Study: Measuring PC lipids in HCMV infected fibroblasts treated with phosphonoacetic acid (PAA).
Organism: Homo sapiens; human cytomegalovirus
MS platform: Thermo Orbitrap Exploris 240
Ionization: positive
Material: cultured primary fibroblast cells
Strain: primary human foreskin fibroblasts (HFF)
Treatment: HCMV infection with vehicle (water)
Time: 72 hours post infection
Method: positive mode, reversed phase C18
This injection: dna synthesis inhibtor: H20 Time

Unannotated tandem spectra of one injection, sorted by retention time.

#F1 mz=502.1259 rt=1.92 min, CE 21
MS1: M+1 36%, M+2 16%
63.0730 ... 958, 70.1044 ... 969, 228.0691 ... 950, 283.3133 ... 1000

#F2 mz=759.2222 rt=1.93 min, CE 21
203.0853 ... 204, 221.0841 ... 63, 281.0511 ... 70, 299.0619 ... 178, 300.0613 ... 94, 359.0276 ... 91, 415.0366 ... 88, 416.0369 ... 76, 429.0869 ... 72, 759.2222 ... 1000

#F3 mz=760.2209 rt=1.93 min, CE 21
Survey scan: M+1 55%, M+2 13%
96.9219 ... 48, 149.0448 ... 62, 281.0508 ... 54, 299.0620 ... 114, 301.0598 ... 90, 342.0182 ... 48, 359.0281 ... 56, 417.0334 ... 78, 431.0863 ... 55, 760.2209 ... 1000

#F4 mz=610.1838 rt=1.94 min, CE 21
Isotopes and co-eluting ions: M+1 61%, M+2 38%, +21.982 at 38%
186.0214 ... 67, 221.0842 ... 153, 230.0374 ... 67, 239.0949 ... 110, 281.0511 ... 70, 299.0606 ... 79, 355.0700 ... 587, 355.3087 ... 72, 415.0375 ... 93, 610.1835 ... 1000

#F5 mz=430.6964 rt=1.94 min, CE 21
80.9479 ... 248, 82.9448 ... 107, 98.9842 ... 115, 99.1353 ... 100, 178.0119 ... 103, 245.7298 ... 103, 273.0912 ... 115, 274.0989 ... 1000, 314.7794 ... 129, 386.0956 ... 236

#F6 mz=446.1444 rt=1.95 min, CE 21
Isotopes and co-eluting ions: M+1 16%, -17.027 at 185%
177.0566 ... 164, 195.0037 ... 150, 299.1963 ... 185, 429.1185 ... 1000

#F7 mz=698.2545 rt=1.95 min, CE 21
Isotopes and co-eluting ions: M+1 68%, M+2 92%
77.8765 ... 121, 79.0750 ... 159, 126.0545 ... 124, 219.7732 ... 146, 221.0845 ... 304, 239.0948 ... 171, 295.1031 ... 429, 378.2988 ... 158, 495.1441 ... 174, 698.2537 ... 1000

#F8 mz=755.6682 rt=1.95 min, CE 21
195.1116 ... 729, 296.2626 ... 759, 327.7560 ... 801, 461.4659 ... 1000, 587.6137 ... 763

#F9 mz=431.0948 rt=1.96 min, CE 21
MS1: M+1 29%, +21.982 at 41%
80.9478 ... 50, 98.9841 ... 21, 128.0378 ... 17, 181.0648 ... 39, 208.9531 ... 28, 256.8210 ... 18, 273.0909 ... 39, 274.0990 ... 253, 353.0690 ... 17, 431.0944 ... 1000

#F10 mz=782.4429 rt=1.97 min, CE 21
203.0850 ... 192, 254.8242 ... 140, 256.8211 ... 157, 372.7397 ... 92, 430.6970 ... 170, 432.6931 ... 149, 490.6534 ... 115, 548.6119 ... 86, 550.6105 ... 81, 782.4404 ... 1000

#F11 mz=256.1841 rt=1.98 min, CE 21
80.9478 ... 162, 82.9450 ... 43, 88.0756 ... 30, 138.9065 ... 38, 140.9036 ... 24, 194.0095 ... 122, 196.8650 ... 19, 198.8621 ... 31, 256.1842 ... 1000

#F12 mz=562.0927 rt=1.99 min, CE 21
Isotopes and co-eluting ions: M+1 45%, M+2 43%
98.9983 ... 213, 174.8228 ... 240, 184.0926 ... 251, 203.0851 ... 1000, 224.9424 ... 223, 324.7477 ... 202, 365.0319 ... 248, 444.6744 ... 219

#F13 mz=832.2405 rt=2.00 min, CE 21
221.0843 ... 92, 225.0437 ... 67, 239.0951 ... 85, 281.0519 ... 73, 289.1754 ... 61, 299.0619 ... 222, 355.0699 ... 559, 359.0278 ... 75, 415.0363 ... 95, 832.2403 ... 1000

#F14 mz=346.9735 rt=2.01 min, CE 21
260.9911 ... 121, 272.9914 ... 103, 275.0067 ... 53, 276.9860 ... 74, 287.0074 ... 32, 291.0018 ... 972, 305.0175 ... 1000, 309.0123 ... 77, 323.0285 ... 60, 346.9741 ... 149

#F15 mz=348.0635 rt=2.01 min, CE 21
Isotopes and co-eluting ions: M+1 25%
261.9922 ... 90, 273.9926 ... 127, 291.0017 ... 261, 292.0025 ... 989, 305.0180 ... 169, 306.0179 ... 977, 307.0162 ... 61, 310.0120 ... 68, 324.0291 ... 78, 348.0655 ... 1000

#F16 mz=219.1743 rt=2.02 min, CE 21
101.0564 ... 24, 201.0053 ... 42, 205.0006 ... 102, 219.1744 ... 1000

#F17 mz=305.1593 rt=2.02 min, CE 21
129.0177 ... 34, 185.0808 ... 31, 260.9910 ... 297, 261.9922 ... 29, 262.9708 ... 25, 275.0068 ... 123, 276.9860 ... 104, 279.0013 ... 27, 291.0017 ... 1000, 292.0016 ... 55

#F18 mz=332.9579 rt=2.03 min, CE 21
246.9753 ... 68, 256.9963 ... 85, 260.9914 ... 79, 275.0069 ... 360, 276.9860 ... 638, 291.0020 ... 1000, 303.0381 ... 130, 305.0175 ... 408, 309.0128 ... 86, 332.9581 ... 403

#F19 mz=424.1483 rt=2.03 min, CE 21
80.9479 ... 676, 94.0655 ... 341, 102.1274 ... 319, 102.9029 ... 319, 181.9436 ... 347, 308.7625 ... 764, 393.0158 ... 1000, 400.9018 ... 391, 410.9356 ... 860, 411.0256 ... 403

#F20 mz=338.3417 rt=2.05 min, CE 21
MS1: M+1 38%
70.0907 ... 46, 144.8369 ... 52, 170.0273 ... 50, 256.2630 ... 62, 302.2841 ... 66, 313.2673 ... 49, 338.3417 ... 1000

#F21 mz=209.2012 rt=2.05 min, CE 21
47.9680 ... 17, 81.0701 ... 24, 88.9196 ... 15, 95.0854 ... 17, 133.1005 ... 17, 149.0234 ... 29, 149.1325 ... 19, 153.0912 ... 16, 191.1434 ... 32, 209.2012 ... 1000

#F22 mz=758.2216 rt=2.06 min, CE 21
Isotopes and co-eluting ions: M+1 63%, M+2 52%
149.0447 ... 71, 281.0510 ... 159, 299.0616 ... 315, 341.0178 ... 80, 355.0697 ... 162, 359.0281 ... 112, 415.0356 ... 186, 429.0875 ... 129, 503.1075 ... 106, 758.2207 ... 1000

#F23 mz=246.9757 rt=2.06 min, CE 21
114.8591 ... 185, 183.8022 ... 153, 185.0107 ... 178, 199.8827 ... 198, 203.0216 ... 280, 233.0315 ... 1000

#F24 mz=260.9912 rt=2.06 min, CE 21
82.9451 ... 907, 92.0703 ... 1000, 253.1249 ... 928

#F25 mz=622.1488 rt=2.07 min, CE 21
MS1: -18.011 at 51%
74.8833 ... 448, 157.1089 ... 466, 180.0935 ... 488, 202.0665 ... 1000, 338.9468 ... 607

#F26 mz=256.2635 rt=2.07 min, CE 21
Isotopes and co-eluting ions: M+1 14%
80.9478 ... 31, 82.9449 ... 9, 138.9064 ... 6, 140.9035 ... 6, 194.0093 ... 31, 198.8621 ... 9, 202.0665 ... 7, 256.2633 ... 1000

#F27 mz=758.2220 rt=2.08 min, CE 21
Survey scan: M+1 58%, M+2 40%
281.0511 ... 466, 299.0620 ... 1000, 300.0624 ... 618, 355.0697 ... 455, 356.0699 ... 321, 359.0284 ... 728, 360.0282 ... 497, 415.0354 ... 443, 430.0887 ... 401, 504.1077 ... 379

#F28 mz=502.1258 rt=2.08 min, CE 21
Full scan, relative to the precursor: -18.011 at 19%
54.0105 ... 574, 59.0492 ... 938, 88.1120 ... 1000, 100.9858 ... 485, 102.1274 ... 518, 108.1219 ... 587, 183.0995 ... 598, 364.3143 ... 556

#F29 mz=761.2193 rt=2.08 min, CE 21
112.9883 ... 75, 184.0742 ... 110, 203.0859 ... 421, 290.1244 ... 98, 359.0341 ... 85, 393.2568 ... 103, 521.3873 ... 101, 704.1003 ... 99, 761.2194 ... 1000

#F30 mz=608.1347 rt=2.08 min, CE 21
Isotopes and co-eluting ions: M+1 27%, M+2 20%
139.8472 ... 684, 235.0397 ... 791, 452.9818 ... 1000, 470.9935 ... 845, 485.0045 ... 868

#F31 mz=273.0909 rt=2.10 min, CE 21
80.0514 ... 35, 88.8787 ... 30, 100.9838 ... 32, 165.0555 ... 40, 217.8093 ... 45, 260.9911 ... 48, 273.0910 ... 1000

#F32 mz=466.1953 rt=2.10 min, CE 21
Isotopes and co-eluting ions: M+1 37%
60.0807 ... 914, 76.9577 ... 807, 251.7211 ... 1000, 378.7527 ... 766, 410.9346 ... 907

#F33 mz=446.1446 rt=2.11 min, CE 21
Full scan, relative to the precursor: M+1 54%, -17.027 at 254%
53.0540 ... 219, 132.0640 ... 221, 277.0215 ... 206, 303.6826 ... 260, 347.7406 ... 212, 429.1176 ... 1000, 433.2163 ... 303

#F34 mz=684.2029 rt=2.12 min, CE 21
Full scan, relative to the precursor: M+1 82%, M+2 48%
73.0468 ... 78, 149.0448 ... 57, 203.0849 ... 152, 221.0841 ... 65, 225.0429 ... 90, 341.0187 ... 89, 355.0697 ... 276, 359.0283 ... 336, 429.0890 ... 325, 684.2023 ... 1000

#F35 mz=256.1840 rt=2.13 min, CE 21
80.9479 ... 121, 82.9450 ... 52, 88.0758 ... 24, 194.0092 ... 122, 198.8621 ... 24, 256.1842 ... 1000

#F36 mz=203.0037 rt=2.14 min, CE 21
129.0178 ... 120, 161.0957 ... 107, 172.9931 ... 93, 184.1689 ... 52, 184.9927 ... 93, 185.0806 ... 60, 188.9876 ... 174, 203.0038 ... 1000

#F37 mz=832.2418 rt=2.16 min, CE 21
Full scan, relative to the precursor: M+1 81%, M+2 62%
221.0833 ... 281, 281.0518 ... 285, 291.3084 ... 244, 338.0103 ... 207, 355.0695 ... 1000, 356.0711 ... 827, 414.2280 ... 209, 653.0466 ... 255, 832.2380 ... 281

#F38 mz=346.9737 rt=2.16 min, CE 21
260.9913 ... 113, 272.9908 ... 95, 275.0069 ... 36, 276.9860 ... 45, 287.0064 ... 31, 291.0019 ... 1000, 305.0175 ... 907, 309.0127 ... 76, 323.0274 ... 57, 346.9741 ... 121

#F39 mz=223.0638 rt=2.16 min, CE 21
50.0041 ... 42, 89.0303 ... 36, 99.0441 ... 169, 105.8448 ... 40, 139.0039 ... 36, 149.0236 ... 45, 164.9207 ... 89, 205.1585 ... 37, 207.0319 ... 81, 223.0638 ... 1000

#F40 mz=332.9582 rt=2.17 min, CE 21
102.8538 ... 57, 139.0394 ... 55, 256.9969 ... 93, 275.0070 ... 658, 276.9863 ... 582, 291.0020 ... 1000, 303.0380 ... 277, 305.0172 ... 651, 309.0125 ... 89, 332.9576 ... 560

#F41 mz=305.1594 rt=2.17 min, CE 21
129.0184 ... 42, 185.0811 ... 49, 203.0853 ... 169, 260.9910 ... 321, 262.9699 ... 37, 272.9913 ... 39, 275.0067 ... 126, 287.2002 ... 44, 290.9814 ... 56, 291.0019 ... 1000

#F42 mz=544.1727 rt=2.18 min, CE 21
60.0809 ... 268, 65.9928 ... 243, 93.9475 ... 247, 115.1173 ... 216, 132.0966 ... 233, 310.7582 ... 392, 333.9802 ... 222, 357.6935 ... 205, 480.8166 ... 269, 512.9474 ... 1000

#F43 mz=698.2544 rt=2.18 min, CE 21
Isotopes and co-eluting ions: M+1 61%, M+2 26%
134.9688 ... 130, 165.1039 ... 135, 221.0844 ... 315, 225.0427 ... 174, 239.0945 ... 261, 295.1042 ... 416, 299.0606 ... 142, 369.1209 ... 277, 530.7025 ... 133, 698.2548 ... 1000

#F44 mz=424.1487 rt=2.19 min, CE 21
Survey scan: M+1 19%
80.9478 ... 553, 306.7648 ... 700, 308.7622 ... 838, 344.2746 ... 363, 393.0165 ... 455, 410.9346 ... 1000

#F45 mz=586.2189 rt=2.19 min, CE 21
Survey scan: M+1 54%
73.9327 ... 722, 74.0964 ... 746, 102.1277 ... 780, 220.9520 ... 751, 244.7834 ... 1000, 250.2610 ... 812, 270.7267 ... 850, 354.9678 ... 682, 466.9246 ... 757, 569.1095 ... 805

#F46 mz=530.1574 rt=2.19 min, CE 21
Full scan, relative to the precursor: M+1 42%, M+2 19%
57.0802 ... 397, 172.9263 ... 475, 182.8886 ... 398, 226.9920 ... 448, 323.2772 ... 406, 498.9329 ... 1000

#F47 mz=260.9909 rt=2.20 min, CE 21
113.0962 ... 178, 187.2193 ... 157, 203.0850 ... 1000, 241.7575 ... 168, 245.9256 ... 169

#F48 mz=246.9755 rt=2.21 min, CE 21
203.0204 ... 349, 233.0323 ... 1000

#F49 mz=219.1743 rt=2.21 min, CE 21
48.9738 ... 32, 86.8881 ... 29, 153.9568 ... 31, 186.9899 ... 39, 203.0858 ... 167, 205.0007 ... 91, 219.1743 ... 1000

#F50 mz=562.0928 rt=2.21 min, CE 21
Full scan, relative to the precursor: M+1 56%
65.7643 ... 841, 67.1598 ... 783, 92.6588 ... 874, 107.6721 ... 852, 108.4280 ... 900, 117.4783 ... 884, 118.5229 ... 746, 141.0268 ... 890, 475.3054 ... 902, 517.0942 ... 1000

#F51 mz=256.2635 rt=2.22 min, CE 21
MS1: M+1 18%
80.9478 ... 25, 82.9449 ... 10, 102.0912 ... 6, 194.0095 ... 32, 198.8622 ... 11, 256.2633 ... 1000

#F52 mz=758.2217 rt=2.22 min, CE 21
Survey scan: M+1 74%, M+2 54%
203.0850 ... 146, 221.0848 ... 90, 281.0511 ... 157, 299.0615 ... 259, 355.0704 ... 118, 359.0275 ... 154, 415.0367 ... 124, 429.0897 ... 151, 503.1055 ... 96, 758.2210 ... 1000

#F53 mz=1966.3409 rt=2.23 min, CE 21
331.0255 ... 978, 405.9674 ... 1000, 1718.8779 ... 992

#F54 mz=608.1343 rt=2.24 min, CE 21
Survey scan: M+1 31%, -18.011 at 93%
161.9588 ... 768, 204.1397 ... 778, 239.3038 ... 920, 243.1101 ... 991, 301.3436 ... 809, 338.7944 ... 772, 433.8786 ... 785, 452.9804 ... 1000, 489.8235 ... 892, 550.3526 ... 744

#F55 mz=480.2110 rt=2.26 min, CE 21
52.9725 ... 536, 62.9357 ... 623, 73.9111 ... 562, 74.0965 ... 791, 310.8891 ... 685, 332.9588 ... 1000, 373.3499 ... 564, 399.1559 ... 577

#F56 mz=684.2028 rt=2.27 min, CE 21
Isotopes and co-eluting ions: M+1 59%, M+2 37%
73.0468 ... 55, 149.0443 ... 46, 221.0848 ... 70, 225.0429 ... 66, 239.0950 ... 72, 341.0179 ... 158, 355.0697 ... 244, 359.0295 ... 247, 429.0894 ... 423, 684.2032 ... 1000

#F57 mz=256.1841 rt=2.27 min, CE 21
80.9479 ... 77, 194.0093 ... 130, 198.8621 ... 27, 256.1842 ... 1000

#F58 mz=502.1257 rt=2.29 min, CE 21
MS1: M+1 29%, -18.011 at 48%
64.9174 ... 717, 88.1120 ... 980, 117.0910 ... 1000, 145.0391 ... 771

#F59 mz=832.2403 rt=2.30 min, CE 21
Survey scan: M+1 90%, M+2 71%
155.8813 ... 66, 221.0838 ... 121, 239.0952 ... 93, 281.0520 ... 118, 299.0615 ... 163, 355.0695 ... 577, 359.0285 ... 102, 403.1974 ... 63, 415.0381 ... 123, 832.2406 ... 1000

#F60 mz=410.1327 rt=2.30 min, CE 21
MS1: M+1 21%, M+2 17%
80.9480 ... 1000, 94.8779 ... 740, 100.8548 ... 724, 112.8954 ... 784, 139.1509 ... 746, 178.9655 ... 909, 233.0543 ... 722, 256.0294 ... 745
